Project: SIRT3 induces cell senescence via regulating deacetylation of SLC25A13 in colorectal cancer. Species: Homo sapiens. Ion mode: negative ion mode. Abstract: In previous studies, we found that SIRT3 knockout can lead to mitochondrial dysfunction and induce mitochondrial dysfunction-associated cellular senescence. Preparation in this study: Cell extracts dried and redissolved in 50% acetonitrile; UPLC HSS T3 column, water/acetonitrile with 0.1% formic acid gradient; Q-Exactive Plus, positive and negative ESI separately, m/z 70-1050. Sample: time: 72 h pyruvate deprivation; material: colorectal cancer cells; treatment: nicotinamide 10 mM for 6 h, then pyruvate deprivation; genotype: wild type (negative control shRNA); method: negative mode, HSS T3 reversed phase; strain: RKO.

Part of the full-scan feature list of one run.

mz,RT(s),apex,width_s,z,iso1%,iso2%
228.9926,805,2.3e5,12,-,-,-
658.3870,805,2.0e5,4,-,-,-
183.9326,806,6.0e5,4,-,-,-
182.9869,806,3.4e5,12,-,-,-
159.0291,806,2.2e5,61,-,-,-
269.1206,807,1.0e6,13,1,13,-
353.2141,807,8.9e5,18,1,30,-
309.1729,807,8.2e5,9,-,-,-
293.1781,807,7.1e5,9,-,-,-
475.2870,807,6.2e5,19,-,-,-
329.2472,807,5.5e5,5,-,-,-
865.4992,807,5.3e5,18,1,53,-
194.9721,807,4.6e5,4,-,-,-
485.2805,807,4.3e5,18,1,32,-
367.2297,807,4.3e5,9,-,-,-
773.5313,807,4.2e5,17,-,-,-
381.2300,807,3.6e5,18,-,-,-
323.1673,807,3.2e5,9,-,-,-
203.9380,807,2.6e5,6,-,-,-
118.0027,807,1.7e5,10,-,-,-
791.5964,807,1.6e5,10,-,-,-
747.4930,807,1.6e5,7,-,-,-
265.1468,807,2.0e6,12,1,16,-
821.5636,807,2.9e5,11,-,-,-
412.9648,807,1.6e5,9,-,-,-
134.0453,809,1.8e6,20,-,-,-
129.9739,809,1.8e6,4,-,-,-
173.9244,809,1.3e6,4,-,-,-
269.1300,809,9.2e5,12,-,-,-
852.5721,809,2.6e5,14,-,-,-
807.5821,809,2.4e5,7,-,-,-
747.5149,809,1.6e5,23,-,-,-
786.5262,809,2.1e6,5,1,43,23
335.8603,809,1.9e6,9,-,-,-
351.8659,809,1.7e6,3,-,-,-
339.8560,809,1.7e6,3,-,-,-
148.9371,809,1.5e6,4,-,-,-
488.7855,809,1.4e6,3,-,-,-
504.2689,809,1.4e6,3,1,26,-
323.8711,809,1.4e6,3,-,-,-
490.7831,809,1.4e6,3,-,-,-
728.1464,809,1.3e6,3,-,-,-
742.5365,809,1.2e6,25,1,54,-
91.9193,809,1.2e6,3,-,-,-
145.9398,809,1.2e6,3,-,-,-
915.5812,809,1.2e6,3,-,-,-
714.5049,809,1.1e6,6,1,40,-
904.6153,809,1.1e6,7,1,51,-
196.9202,809,9.3e5,3,-,-,-
148.9169,809,9.2e5,4,-,-,-
206.9202,809,8.9e5,3,-,-,-
408.8453,809,8.6e5,3,-,-,-
359.8435,809,8.4e5,3,-,-,-
257.9178,809,8.3e5,3,-,-,-
800.5416,809,8.2e5,11,1,53,-
621.3024,809,7.9e5,4,-,-,-
102.9214,809,7.1e5,3,-,-,-
558.2812,809,6.5e5,5,-,-,-
528.2708,809,6.3e5,6,-,-,-
281.2467,809,6.2e5,4,-,-,-
555.2702,809,6.0e5,3,-,-,-
577.2074,809,5.9e5,4,-,-,-
569.2709,809,5.6e5,4,-,-,-
600.2066,809,5.6e5,3,-,-,-
150.9326,809,5.0e5,3,-,-,-
520.2640,809,4.8e5,3,-,-,-
163.9117,809,4.6e5,3,-,-,-
466.2918,809,4.6e5,4,-,-,-
764.5197,809,4.4e5,12,-,-,-
360.8795,809,4.1e5,3,-,-,-
595.2863,809,4.0e5,3,-,-,-
325.8669,809,4.0e5,3,-,-,-
726.5412,809,3.8e5,14,-,-,-
511.3033,809,3.6e5,4,-,-,-
584.2965,809,3.6e5,3,-,-,-
790.5920,809,3.4e5,20,-,-,-
102.9306,809,3.4e5,15,-,-,-
94.9246,809,3.3e5,4,-,-,-
761.5489,809,3.0e5,6,-,-,-
124.8927,809,2.8e5,4,-,-,-
712.4899,809,2.2e5,4,-,-,-
435.2497,809,2.1e5,4,-,-,-
698.5099,809,2.0e5,4,-,-,-
578.2161,810,2.1e6,5,1,34,69
774.5258,810,1.6e6,8,1,66,-
624.2219,810,1.5e6,6,1,29,-
745.5478,810,1.4e6,5,1,42,-
536.2059,810,1.3e6,8,-,-,-
810.5262,810,1.3e6,5,1,53,-
719.5316,810,1.0e6,6,1,31,-
506.3230,810,1.0e6,5,1,32,-
582.2110,810,9.4e5,7,-,-,-
716.5204,810,9.3e5,7,1,46,-
524.2973,810,9.1e5,4,-,-,-
760.5107,810,8.6e5,3,1,37,-
522.2817,810,8.5e5,5,-,-,-
748.5096,810,8.3e5,7,1,48,-
406.8447,810,8.2e5,5,-,-,-
568.3597,810,8.1e5,9,-,-,-
828.5723,810,7.9e5,7,1,32,-
762.5619,810,5.3e5,5,1,48,-
779.5603,810,4.8e5,15,1,23,-
552.3287,810,4.6e5,5,-,-,-
620.2897,810,4.5e5,3,-,-,-
750.5249,810,4.4e5,5,1,50,-
688.4895,810,4.4e5,6,-,-,-
590.3434,810,4.3e5,6,-,-,-
832.5959,810,4.2e5,19,-,-,-
494.2504,810,3.7e5,4,-,-,-
182.9176,810,3.7e5,6,-,-,-
98.9049,810,3.4e5,9,-,-,-
873.5696,810,3.3e5,3,-,-,-
481.3126,810,3.2e5,7,-,-,-
762.5263,810,3.1e5,8,-,-,-
646.2043,810,2.9e5,4,-,-,-
494.3235,810,2.4e5,3,-,-,-
500.2771,810,2.1e5,7,-,-,-
850.5562,810,2.0e5,10,-,-,-
89.3986,810,2.0e5,16,-,-,-
598.2066,810,1.9e5,6,-,-,-
824.5408,810,1.8e5,10,-,-,-
739.5080,810,1.7e5,6,-,-,-
159.8850,811,1.5e6,7,-,-,-
228.9032,811,1.0e6,6,-,-,-
309.8550,811,9.7e5,5,-,-,-
355.8478,811,9.0e5,8,-,-,-
161.8829,811,8.6e5,7,-,-,-
163.9270,811,7.8e5,17,-,-,-
223.9104,811,6.6e5,7,-,-,-
310.8632,811,5.4e5,14,-,-,-
623.2135,811,3.8e5,4,-,-,-
635.2576,811,3.6e5,7,-,-,-
724.1457,811,3.4e5,7,-,-,-
311.8507,811,3.1e5,6,-,-,-
172.8661,811,2.5e5,8,-,-,-
306.8579,811,2.0e5,15,-,-,-
686.4734,811,1.8e5,10,-,-,-
87.9234,812,1.4e6,14,-,-,-
123.9001,812,1.1e6,7,-,-,-
206.9711,812,1.0e6,10,-,-,-
180.9172,812,8.6e5,9,-,-,-
222.9120,812,8.3e5,8,-,-,-
187.9272,812,7.9e5,11,-,-,-
205.9217,812,4.4e5,16,-,-,-
372.8377,812,3.5e5,8,-,-,-
455.7848,812,2.8e5,8,-,-,-
375.8419,812,2.5e5,10,-,-,-
125.8971,812,2.2e5,9,-,-,-
326.9019,812,2.2e5,11,-,-,-
950.5000,812,2.1e5,5,-,-,-
329.0289,812,2.1e5,11,-,-,-
143.9371,812,1.7e5,9,-,-,-
136.8614,813,1.4e6,10,-,-,-
199.8852,813,1.3e6,7,-,-,-
484.7876,813,7.5e5,9,-,-,-
128.9577,813,6.2e5,85,-,-,-
153.8981,813,5.9e5,7,-,-,-
141.9107,813,4.2e5,11,-,-,-
143.8633,813,4.1e5,11,-,-,-
170.8690,813,4.0e5,10,-,-,-
119.9132,813,3.6e5,14,-,-,-
138.8583,813,2.6e5,8,-,-,-
178.9141,813,2.6e5,7,-,-,-
566.3440,813,2.5e5,12,-,-,-
155.8952,813,2.3e5,4,-,-,-
350.8666,813,2.2e5,11,-,-,-
213.8816,813,1.8e5,13,-,-,-
258.9147,814,1.5e6,13,-,-,-
353.8472,814,1.5e6,11,-,-,-
326.8285,814,8.5e5,11,-,-,-
141.8662,814,8.0e5,11,-,-,-
482.7871,814,7.6e5,8,-,-,-
124.8893,814,5.2e5,14,-,-,-
404.8444,814,5.0e5,8,-,-,-
241.0709,814,4.3e5,14,-,-,-
191.8535,814,4.2e5,11,-,-,-
328.8276,814,3.8e5,10,-,-,-
126.8791,814,3.2e5,10,-,-,-
185.8640,814,3.1e5,10,-,-,-
453.7844,814,3.1e5,11,-,-,-
159.8769,814,3.0e5,12,-,-,-
345.8176,814,2.2e5,10,-,-,-
330.8251,814,2.2e5,10,-,-,-
351.8527,814,2.0e5,8,-,-,-
417.8527,814,2.0e5,8,-,-,-
241.9088,814,1.7e5,9,-,-,-
147.9372,814,1.7e5,10,-,-,-
122.8922,815,1.7e6,15,-,-,-
168.8853,815,1.1e6,13,-,-,-
334.8623,815,9.9e5,11,-,-,-
248.0788,815,9.7e5,14,2,27,-
370.8373,815,8.4e5,11,-,-,-
182.8950,815,5.2e5,16,-,-,-
297.8259,815,5.1e5,13,-,-,-
275.9048,815,3.8e5,14,-,-,-
188.8931,815,3.8e5,11,-,-,-
136.9079,815,3.7e5,15,-,-,-
101.9230,815,3.4e5,17,-,-,-
554.7166,815,2.2e5,10,-,-,-
143.9077,815,1.7e5,9,-,-,-
